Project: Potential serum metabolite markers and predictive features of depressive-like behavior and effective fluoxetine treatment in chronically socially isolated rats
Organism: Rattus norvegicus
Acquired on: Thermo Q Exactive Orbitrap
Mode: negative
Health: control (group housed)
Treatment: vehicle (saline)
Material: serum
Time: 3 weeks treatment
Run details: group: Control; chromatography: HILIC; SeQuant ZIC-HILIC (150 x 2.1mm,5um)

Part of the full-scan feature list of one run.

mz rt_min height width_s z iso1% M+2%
144.047 1.58 3.1e5 23 - - -
100.935 1.58 2.5e5 36 - - -
162.895 1.58 2.5e5 16 - - -
163.041 1.58 2.4e5 23 - - -
160.898 1.58 2.1e5 13 - - -
72.993 1.58 1.7e5 20 - - -
199.806 1.58 1.6e5 20 - - -
183.006 1.58 1.4e5 23 - - -
89.003 1.63 4.4e5 20 - - -
128.934 1.63 3.4e5 16 - - -
89.035 1.69 5.5e5 13 - - -
230.104 1.69 5.4e5 20 - - -
134.896 1.69 2.4e5 33 - - -
85.030 1.69 1.6e5 20 - - -
225.044 1.74 5.9e5 13 - - -
160.063 1.74 4.4e5 10 - - -
147.013 1.74 1.2e5 10 - - -
162.840 1.74 3.7e4 17 - - -
337.039 1.80 5.5e5 10 - - -
265.075 1.80 5.5e5 13 - - -
188.950 1.80 2.6e5 33 - - -
324.000 1.80 1.5e5 13 - - -
857.519 1.80 3.3e4 53 - - -
250.112 1.85 4.2e5 13 - - -
247.028 1.85 1.8e5 23 - - -
174.078 1.85 9.0e4 10 - - -
216.088 1.85 8.4e4 13 - - -
83.025 1.85 7.1e4 23 - - -
159.031 1.85 6.9e4 26 - - -
157.013 1.85 5.5e4 17 - - -
73.029 1.91 4.6e5 20 - - -
279.000 1.91 1.6e5 13 - - -
164.987 1.91 4.4e4 16 - - -
207.013 1.96 3.1e5 13 - - -
74.033 1.96 2.6e5 16 - - -
177.023 1.96 1.6e5 13 - - -
264.966 1.96 7.0e4 16 - - -
231.033 2.02 4.4e5 13 - - -
192.982 2.02 3.0e5 13 - - -
243.033 2.02 2.9e5 13 - - -
152.987 2.02 2.5e5 13 - - -
99.010 2.02 1.9e5 10 - - -
274.039 2.02 1.8e5 13 - - -
258.044 2.02 1.5e5 13 - - -
373.132 2.02 1.4e5 13 - - -
75.034 2.02 1.2e5 13 - - -
273.044 2.02 1.2e5 13 - - -
293.016 2.02 9.3e4 13 - - -
276.018 2.02 6.5e4 23 - - -
327.144 2.02 6.4e4 16 - - -
119.027 2.02 6.0e4 13 - - -
175.026 2.02 4.5e4 19 - - -
173.083 2.02 4.2e4 29 - - -
73.046 2.02 3.5e4 13 - - -
91.004 2.07 5.1e5 96 - - -
257.028 2.07 3.5e5 16 - - -
216.945 2.07 3.3e5 13 - - -
172.955 2.07 1.9e5 13 - - -
236.096 2.07 1.6e5 13 - - -
201.998 2.07 6.7e4 19 - - -
93.010 2.07 5.8e4 66 - - -
261.042 2.07 3.0e4 16 - - -
169.049 2.07 2.8e4 16 - - -
117.016 2.12 2.4e5 19 - - -
886.553 2.12 4.6e4 26 - - -
280.920 2.12 3.5e4 19 - - -
250.072 2.18 3.3e5 13 - - -
173.027 2.18 9.5e4 13 - - -
653.302 2.18 9.3e4 13 - - -
157.902 2.23 5.3e5 16 - - -
74.025 2.23 1.8e5 13 - - -
190.036 2.23 1.1e5 20 - - -
151.041 2.23 5.8e4 13 - - -
146.967 2.23 3.1e4 17 - - -
180.880 2.29 2.6e5 29 - - -
96.961 2.29 1.4e5 10 - - -
333.155 2.29 6.8e4 13 - - -
231.068 2.29 4.1e4 23 - - -
160.843 2.29 4.1e4 20 - - -
182.875 2.29 2.4e4 33 - - -
114.938 2.29 2.2e4 26 - - -
134.001 2.29 2.2e4 66 - - -
339.200 2.29 1.6e4 50 - - -
89.048 2.34 9.3e4 23 - - -
99.046 2.34 6.8e4 10 - - -
144.031 2.34 6.6e4 17 - - -
105.962 2.34 2.3e4 20 - - -
276.018 2.40 2.4e5 10 - - -
119.052 2.40 1.6e5 10 - - -
71.014 2.40 1.2e5 23 - - -
101.025 2.40 9.5e4 17 - - -
209.067 2.40 8.5e4 10 - - -
190.052 2.40 5.6e4 13 - - -
79.957 2.40 4.7e4 13 - - -
89.039 2.40 3.7e4 36 - - -
84.991 2.40 1.8e4 23 - - -
311.023 2.46 4.3e5 13 - - -
251.060 2.46 4.1e5 13 - - -
238.969 2.46 2.8e5 13 - - -
215.104 2.46 1.3e5 10 - - -
259.130 2.46 8.8e4 10 - - -
491.229 2.46 8.5e4 13 - - -
239.060 2.46 7.5e4 17 - - -
188.036 2.46 4.7e4 20 - - -
157.013 2.46 3.5e4 30 - - -
82.030 2.46 1.4e4 23 - - -
146.047 2.51 5.2e5 13 - - -
202.073 2.51 1.8e5 13 - - -
108.047 2.51 1.4e5 10 - - -
116.052 2.51 1.2e5 17 - - -
169.019 2.51 1.1e5 13 - - -
363.076 2.51 9.0e4 13 - - -
190.966 2.51 6.6e4 10 - - -
493.244 2.51 6.4e4 24 - - -
220.065 2.51 3.6e4 13 - - -
162.840 2.51 3.0e4 33 - - -
341.124 2.51 2.7e4 13 - - -
263.114 2.51 1.5e4 13 - - -
191.995 2.51 1.3e4 30 - - -
635.453 2.57 5.7e5 13 1 39 10
134.896 2.57 3.4e5 23 - - -
187.043 2.57 3.0e5 20 - - -
102.021 2.57 1.7e5 17 - - -
253.018 2.57 1.4e5 13 - - -
195.812 2.57 1.1e5 27 - - -
197.809 2.57 1.1e5 27 - - -
633.438 2.57 1.1e5 13 - - -
136.893 2.57 9.2e4 30 - - -
186.046 2.57 6.7e4 24 - - -
249.008 2.57 6.3e4 13 - - -
698.449 2.57 5.9e4 13 - - -
199.806 2.57 4.9e4 27 - - -
135.896 2.57 4.1e4 20 - - -
138.032 2.57 4.1e4 50 - - -
148.992 2.57 2.9e4 20 - - -
140.997 2.57 2.3e4 17 - - -
249.098 2.57 2.2e4 40 - - -
132.901 2.57 1.9e4 23 - - -
218.013 2.62 2.0e5 13 - - -
670.418 2.62 1.9e5 13 1 41 -
229.018 2.62 1.9e5 23 - - -
89.002 2.62 1.5e5 13 - - -
210.024 2.62 1.4e5 13 - - -
496.274 2.62 8.6e4 17 1 26 -
356.154 2.62 6.5e4 10 - - -
645.396 2.62 5.9e4 13 - - -
153.057 2.62 5.5e4 17 - - -
725.450 2.62 4.6e4 13 - - -
115.022 2.62 2.9e4 17 - - -
317.099 2.68 4.9e5 13 - - -
290.063 2.68 3.0e5 13 - - -
315.083 2.68 3.0e5 13 - - -
605.406 2.68 2.4e5 17 1 47 -
265.041 2.68 2.4e5 13 - - -
111.021 2.68 9.7e4 13 - - -
184.062 2.68 6.7e4 13 - - -
64.490 2.68 6.6e4 13 - - -
204.088 2.68 6.1e4 40 - - -
697.418 2.68 5.8e4 13 - - -
345.102 2.68 5.0e4 13 - - -
713.447 2.68 1.8e4 13 - - -
615.367 2.73 4.5e5 17 1 39 34
642.386 2.73 3.8e5 17 1 48 17
745.421 2.73 1.2e5 13 - - -
446.122 2.73 9.6e4 13 - - -
233.103 2.73 5.5e4 20 - - -
125.026 2.73 3.7e4 26 - - -
160.008 2.73 2.5e4 13 - - -
290.034 2.73 2.4e4 17 - - -
143.055 2.73 2.0e4 17 - - -
159.871 2.73 1.2e4 23 - - -
577.375 2.79 4.2e5 13 1 34 -
189.058 2.79 3.9e5 13 - - -
137.037 2.79 3.8e5 13 - - -
252.088 2.79 2.3e5 13 - - -
133.015 2.79 2.2e5 17 - - -
177.041 2.79 1.7e5 13 - - -
145.052 2.79 1.4e5 20 - - -
201.023 2.79 1.2e5 27 - - -
105.020 2.79 1.1e5 27 - - -
262.002 2.79 1.1e5 13 - - -
203.998 2.79 9.8e4 13 - - -
188.062 2.79 9.7e4 13 - - -
155.875 2.79 8.2e4 46 - - -
392.048 2.79 7.1e4 20 - - -
174.078 2.79 6.9e4 13 - - -
797.416 2.79 6.7e4 10 1 57 -
205.036 2.79 6.6e4 17 - - -
124.078 2.79 6.0e4 13 - - -
172.992 2.79 5.4e4 17 - - -
80.966 2.79 4.4e4 20 - - -
334.133 2.79 4.3e4 13 - - -
271.130 2.79 3.5e4 13 - - -
159.031 2.79 3.4e4 26 - - -
309.174 2.79 3.1e4 29 - - -
173.046 2.79 2.7e4 20 - - -
436.093 2.79 2.3e4 13 - - -
126.021 2.79 1.7e4 33 - - -
232.993 2.79 1.7e4 30 - - -
260.114 2.79 1.3e4 23 - - -
